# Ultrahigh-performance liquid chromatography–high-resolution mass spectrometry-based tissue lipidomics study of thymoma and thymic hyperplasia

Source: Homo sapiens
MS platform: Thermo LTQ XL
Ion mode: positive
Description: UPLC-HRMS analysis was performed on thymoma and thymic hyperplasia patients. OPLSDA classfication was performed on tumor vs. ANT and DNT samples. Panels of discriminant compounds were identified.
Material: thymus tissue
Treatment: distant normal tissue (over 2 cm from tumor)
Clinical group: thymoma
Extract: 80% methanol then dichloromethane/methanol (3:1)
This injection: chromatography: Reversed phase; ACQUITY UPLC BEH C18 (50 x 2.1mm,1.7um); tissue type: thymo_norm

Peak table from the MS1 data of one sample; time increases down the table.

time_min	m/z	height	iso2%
15.76	911.707	3.7e3	-
15.77	101.868	6.0e3	-
15.77	531.348	4.8e3	-
15.77	825.734	4.3e3	-
15.77	118.141	3.9e3	-
15.77	871.736	3.8e3	-
15.77	631.619	3.7e3	-
15.79	750.658	1.8e4	-
15.79	652.659	7.7e3	-
15.79	196.828	7.7e3	-
15.79	971.843	3.8e3	-
15.79	205.074	3.6e3	-
15.81	922.751	5.6e3	-
15.81	876.762	4.4e3	-
15.81	905.898	4.4e3	-
15.82	196.825	1.1e4	-
15.82	850.746	8.4e3	-
15.82	757.630	7.1e3	-
15.82	326.268	5.0e3	-
15.82	429.309	4.5e3	-
15.82	1054.803	4.0e3	-
15.84	218.138	7.4e3	-
15.84	828.689	5.6e3	-
15.84	198.711	5.1e3	-
15.84	154.072	4.1e3	-
15.86	920.768	3.5e4	-
15.86	948.338	1.6e4	62
15.86	866.720	1.5e4	-
15.86	1179.824	1.3e4	22
15.86	868.737	1.2e4	-
15.86	664.657	9.5e3	-
15.86	942.751	9.2e3	-
15.86	228.990	4.9e3	-
15.86	696.684	4.6e3	-
15.86	130.122	3.7e3	-
15.87	892.737	7.3e4	8
15.87	840.704	1.7e4	-
15.87	776.673	1.2e4	-
15.87	802.689	8.3e3	-
15.87	925.303	7.9e3	-
15.87	1030.799	6.5e3	-
15.87	854.705	3.9e3	-
15.89	866.778	1.0e4	-
15.89	196.821	1.0e4	-
15.89	250.971	6.7e3	-
15.89	970.840	6.4e3	-
15.89	744.618	6.1e3	-
15.89	838.747	5.8e3	-
15.91	103.130	3.2e4	-
15.91	921.828	1.8e4	-
15.91	743.615	7.9e3	-
15.91	1054.292	7.7e3	-
15.91	696.647	5.5e3	-
15.91	897.751	5.0e3	-
15.91	810.715	4.7e3	-
15.91	970.781	4.5e3	-
15.91	894.797	4.4e3	-
15.91	904.792	4.2e3	-
15.91	717.597	4.1e3	-
15.92	740.674	5.0e4	-
15.92	861.871	1.1e4	-
15.92	1055.294	8.7e3	-
15.92	139.049	4.1e3	-
15.92	694.668	3.8e3	-
15.92	604.600	3.7e3	-
15.92	722.663	3.7e3	-
15.94	867.782	5.8e3	-
15.94	758.634	4.7e3	-
15.94	338.341	4.4e3	-
15.94	180.101	3.8e3	-
15.96	769.628	1.2e4	-
15.96	936.820	8.5e3	-
15.96	842.704	6.6e3	-
15.96	820.738	5.7e3	-
15.96	851.750	3.6e3	-
15.97	878.756	1.7e4	-
15.97	196.828	8.8e3	-
15.99	815.688	2.6e4	-
15.99	795.644	1.0e4	-
15.99	868.716	6.1e3	-
15.99	701.601	4.9e3	-
15.99	785.600	4.1e3	-
15.99	811.618	3.7e3	-
15.99	190.107	3.6e3	-
16.01	837.633	1.0e4	-
16.01	921.750	6.0e3	-
16.01	872.770	5.9e3	-
16.01	223.148	4.5e3	-
16.01	898.753	3.9e3	-
16.02	821.660	2.7e4	14
16.02	923.766	3.9e3	-
16.04	918.752	4.9e4	11
16.04	892.793	4.5e4	-
16.04	946.784	2.1e4	38
16.04	158.964	1.6e4	-
16.04	696.685	3.8e3	-
16.04	710.699	3.6e3	-
16.06	116.143	5.8e4	-
16.06	920.825	3.6e4	-
16.06	678.673	8.4e3	-
16.06	852.761	4.6e3	-
16.07	946.840	2.9e4	-
16.07	840.704	1.2e4	-
16.07	589.609	3.9e3	-
16.09	726.658	1.8e4	-
16.09	360.361	5.8e3	-
16.09	863.652	4.4e3	-
16.11	873.691	1.4e4	-
16.11	847.675	1.1e4	-
16.11	124.039	6.0e3	-
16.11	710.663	4.9e3	-
16.11	972.856	4.0e3	-
16.11	393.290	3.5e3	-
16.12	166.086	6.4e3	-
16.12	198.717	4.1e3	-
16.14	880.715	2.8e4	19
16.14	908.747	1.5e4	-
16.14	950.813	9.1e3	-
16.14	1082.830	8.5e3	-
16.14	273.493	7.3e3	-
16.14	890.670	5.4e3	-
16.14	203.052	4.9e3	-
16.14	949.721	4.3e3	-
16.14	429.288	4.2e3	-
16.14	880.794	3.9e3	-
16.16	752.674	6.8e4	-
16.16	899.707	5.5e4	13
16.16	102.533	4.5e4	-
16.16	972.798	3.0e4	32
16.16	915.680	2.6e4	-
16.16	102.645	2.5e4	-
16.16	136.061	1.3e4	-
16.16	1022.357	9.6e3	74
16.16	878.777	5.6e3	-
16.16	947.768	5.6e3	-
16.16	776.745	5.4e3	-
16.16	857.722	4.8e3	-
16.16	912.762	4.7e3	-
16.16	889.664	4.6e3	-
16.16	122.080	4.3e3	-
16.16	936.772	4.2e3	85
16.16	618.173	4.2e3	-
16.16	352.247	4.1e3	-
16.16	240.180	4.0e3	-
16.16	236.112	4.0e3	-
16.16	887.748	3.6e3	-
16.17	950.723	5.8e3	-
16.17	783.644	5.5e3	-
16.17	1181.841	3.6e3	-
16.19	892.773	4.5e4	-
16.19	848.719	1.1e4	-
16.19	894.809	9.9e3	35
16.19	180.101	4.1e3	-
16.19	174.112	4.1e3	-
16.19	1128.311	3.7e3	-
16.21	116.070	4.0e4	-
16.21	802.761	1.4e4	-
16.21	1058.831	1.2e4	-
16.21	847.713	1.2e4	-
16.21	196.826	1.2e4	-
16.21	856.720	9.9e3	-
16.21	970.781	7.0e3	-
16.21	1129.313	6.2e3	-
16.21	388.341	5.2e3	-
16.21	784.647	5.0e3	-
16.21	680.689	4.4e3	-
16.21	882.734	4.1e3	-
16.21	732.719	4.0e3	-
16.22	847.819	7.2e3	-
16.22	150.112	3.6e3	-
16.22	834.737	3.6e3	-
16.24	205.085	2.0e4	-
16.24	724.715	5.4e3	-
16.24	301.140	4.6e3	-
16.24	906.807	4.0e3	-
16.24	808.724	3.7e3	-
16.26	804.705	6.3e4	5
16.26	324.216	5.9e4	-
16.26	806.721	5.7e4	-
16.26	832.736	2.9e4	-
16.26	948.854	9.0e3	-
16.26	871.735	4.5e3	-
16.26	923.844	4.0e3	-
16.26	174.127	3.7e3	-
16.27	856.736	2.6e4	-
16.27	882.751	2.2e4	-
16.27	892.794	1.5e4	-
16.27	830.721	1.4e4	-
16.27	884.770	1.0e4	-
16.27	910.784	8.6e3	-
16.27	698.663	4.6e3	-
16.27	692.689	3.9e3	-
16.29	974.814	3.0e4	-
16.29	771.644	1.4e4	-
16.29	196.821	1.3e4	-
16.29	925.721	1.3e4	-
16.29	941.695	5.7e3	-
16.29	694.611	3.8e3	-
16.29	117.101	3.7e3	-
16.31	102.309	2.7e4	-
